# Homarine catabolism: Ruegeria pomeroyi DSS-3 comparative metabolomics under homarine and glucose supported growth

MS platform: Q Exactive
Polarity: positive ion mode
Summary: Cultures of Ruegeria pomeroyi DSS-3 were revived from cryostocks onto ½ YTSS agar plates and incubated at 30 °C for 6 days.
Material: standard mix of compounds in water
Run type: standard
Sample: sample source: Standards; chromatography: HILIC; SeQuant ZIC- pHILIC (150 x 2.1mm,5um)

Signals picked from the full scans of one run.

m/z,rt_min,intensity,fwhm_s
91.0589,11.30,7.1e4,12
277.0834,11.30,6.6e4,6
221.0184,11.30,6.5e4,12
87.0797,11.30,5.8e4,7
537.1943,11.30,5.7e4,8
210.0538,11.30,4.2e4,13
123.8819,11.30,4.1e4,13
63.0642,11.30,3.2e4,20
190.1299,11.31,1.1e5,12
100.1125,11.31,9.3e4,193
369.0050,11.31,7.7e4,28
123.9276,11.31,4.8e4,14
484.1552,11.31,4.1e4,7
532.0348,11.31,4.1e4,17
150.0267,11.31,4.0e4,22
60.0674,11.31,4.0e4,16
69.0454,11.31,3.4e4,6
115.0506,11.33,6.8e4,12
407.1156,11.33,3.6e4,6
226.0378,11.34,8.8e4,11
147.0917,11.34,7.6e4,135
540.0208,11.34,3.8e4,7
122.0270,11.34,3.8e4,60
100.0398,11.34,3.8e4,5
129.0661,11.36,6.0e4,19
123.0555,11.36,4.3e4,130
352.2594,11.36,2.7e4,9
102.0554,11.38,2.2e5,28
316.1883,11.38,7.8e4,64
139.0503,11.38,3.1e4,8
88.0399,11.39,1.1e5,49
189.1233,11.39,6.0e4,17
198.1853,11.39,3.8e4,36
91.0545,11.39,2.8e4,3
150.0138,11.41,8.7e4,13
192.0244,11.41,8.0e4,27
87.0923,11.41,7.2e4,4
184.0273,11.41,5.5e4,17
290.1346,11.42,2.5e4,20
300.9768,11.44,2.7e4,3
396.9160,11.44,2.6e4,18
169.0583,11.44,2.2e4,9
274.9317,11.47,2.1e4,17
62.9825,11.48,4.4e4,21
261.1209,11.50,1.0e5,78
128.1071,11.52,1.9e4,20
474.8936,11.55,2.3e4,22
391.9605,11.55,1.9e4,23
128.9536,11.56,5.5e4,26
400.8874,11.56,4.2e4,62
193.0948,11.56,2.8e4,28
430.8863,11.58,1.6e4,15
203.6171,11.60,5.6e4,15
278.9950,11.60,2.4e4,18
552.8708,11.61,2.1e4,16
73.0767,11.63,2.5e5,4
87.0923,11.63,1.7e5,4
415.1210,11.63,5.2e4,18
100.0874,11.63,1.8e4,19
143.0816,11.63,1.7e4,9
410.1654,11.65,2.1e4,17
165.0708,11.65,1.8e4,5
178.0087,11.66,8.1e4,22
264.0165,11.66,1.7e4,13
97.0765,11.70,1.7e5,4
111.0920,11.70,1.0e5,4
146.1176,11.70,8.4e4,4
179.0737,11.70,8.0e4,7
124.0871,11.70,6.9e4,4
160.0969,11.70,6.8e4,4
117.0662,11.70,6.6e4,22
126.1028,11.70,5.8e4,5
204.1232,11.70,4.3e4,9
146.0924,11.70,4.0e4,17
109.0764,11.70,3.4e4,28
162.1125,11.70,3.3e4,4
218.1388,11.70,3.2e4,27
113.1077,11.70,3.0e4,22
166.1228,11.70,2.5e4,32
150.1027,11.70,2.4e4,14
152.0819,11.70,2.4e4,8
100.0510,11.70,2.0e4,23
128.0820,11.70,1.9e4,21
157.0285,11.70,1.8e4,20
113.0712,11.71,1.5e5,5
313.0262,11.71,2.9e4,32
362.0097,11.73,3.1e4,15
154.0167,11.74,2.0e4,20
293.0400,11.76,5.1e4,27
137.0460,11.76,2.4e4,12
148.1120,11.76,1.9e4,30
226.1591,11.76,1.8e4,23
244.1908,11.76,1.6e4,27
112.0621,11.77,3.7e4,19
367.1390,11.77,2.5e4,8
286.2488,11.77,2.2e4,30
216.0666,11.77,2.2e4,36
373.1105,11.77,1.9e4,17
548.1719,11.79,1.1e5,11
418.1555,11.79,4.2e4,11
383.0774,11.79,4.0e4,16
359.1311,11.79,3.3e4,11
300.0064,11.79,3.0e4,15
346.0636,11.79,2.8e4,10
111.0669,11.79,2.8e4,26
429.1367,11.79,2.2e4,12
195.1222,11.79,2.1e4,51
107.0607,11.79,2.0e4,79
217.1071,11.79,2.0e4,32
427.1061,11.79,1.6e4,7
626.1489,11.81,7.9e4,10
307.0183,11.81,6.6e4,27
86.0970,11.81,5.3e4,15
235.0804,11.81,4.1e4,15
212.0740,11.81,3.3e4,21
212.0222,11.81,3.1e4,28
474.1106,11.81,2.6e4,7
222.1125,11.81,2.5e4,36
211.1693,11.81,2.0e4,27
151.1312,11.81,2.0e4,24
84.0580,11.81,1.7e4,33
576.1933,11.82,1.7e5,12
88.0221,11.82,6.2e4,23
125.0000,11.82,4.7e4,15
222.0292,11.82,4.4e4,16
185.0704,11.82,3.1e4,21
122.5473,11.82,2.5e4,11
536.1653,11.82,2.4e4,9
213.0481,11.82,2.1e4,27
307.1021,11.82,2.0e4,10
222.0229,11.82,1.9e4,13
384.3580,11.82,1.9e4,11
340.0280,11.84,2.1e5,13
130.1592,11.84,1.4e5,92
476.1611,11.84,7.3e4,10
263.0502,11.84,4.7e4,12
236.0721,11.84,4.0e4,94
88.1127,11.84,3.7e4,43
549.1747,11.84,3.1e4,7
69.0342,11.84,2.7e4,14
611.1797,11.84,2.7e4,9
347.0397,11.84,2.4e4,22
144.0655,11.84,2.2e4,17
256.1655,11.84,2.2e4,50
193.1587,11.84,2.0e4,10
259.0812,11.84,1.9e4,10
157.0609,11.84,1.9e4,17
172.0968,11.84,1.8e4,29
127.0391,11.85,1.0e5,13
145.0495,11.85,1.0e5,14
343.1235,11.85,7.1e4,12
163.0601,11.85,5.1e4,12
505.1147,11.85,4.4e4,9
161.1285,11.85,4.3e4,42
116.0345,11.85,3.5e4,18
98.9846,11.85,3.5e4,20
240.1424,11.85,2.6e4,76
315.3006,11.85,2.2e4,11
418.0056,11.85,2.2e4,6
126.0915,11.85,2.1e4,9
520.1249,11.85,2.0e4,12
99.0445,11.85,2.0e4,22
185.1282,11.85,1.8e4,50
707.2218,11.87,8.0e4,9
85.0290,11.87,6.9e4,13
289.0917,11.87,4.7e4,11
483.1194,11.87,4.4e4,10
443.0826,11.87,4.3e4,8
499.0971,11.87,3.8e4,17
164.0069,11.87,2.1e4,20
216.0954,11.87,1.7e4,20
325.1128,11.88,1.5e5,11
97.0289,11.88,1.0e5,13
91.0548,11.88,5.1e4,7
134.0272,11.88,3.8e4,21
163.0754,11.88,3.5e4,44
198.0971,11.88,3.5e4,7
270.1482,11.88,2.8e4,17
583.1473,11.88,2.7e4,9
136.0758,11.88,2.0e4,13
170.0271,11.88,1.9e4,34
271.0663,11.88,1.8e4,16
171.1381,11.88,1.7e4,30
74.0244,11.90,5.5e4,16
123.0807,11.90,2.4e4,39
477.1641,11.90,1.8e4,7
172.1333,11.90,1.7e4,6
217.0888,11.91,2.9e4,21
144.1382,11.91,2.8e4,13
120.0907,11.91,2.3e4,35
162.1126,11.91,1.8e4,16
130.0613,11.91,1.6e4,12
540.2006,11.93,4.0e4,11
277.0932,11.93,3.7e4,16
98.0605,11.93,3.4e4,22
357.1156,11.93,3.3e4,17
66.0346,11.93,2.3e4,13
85.0403,11.93,2.3e4,15
87.0922,11.93,1.7e4,4
60.0582,11.95,1.9e5,16
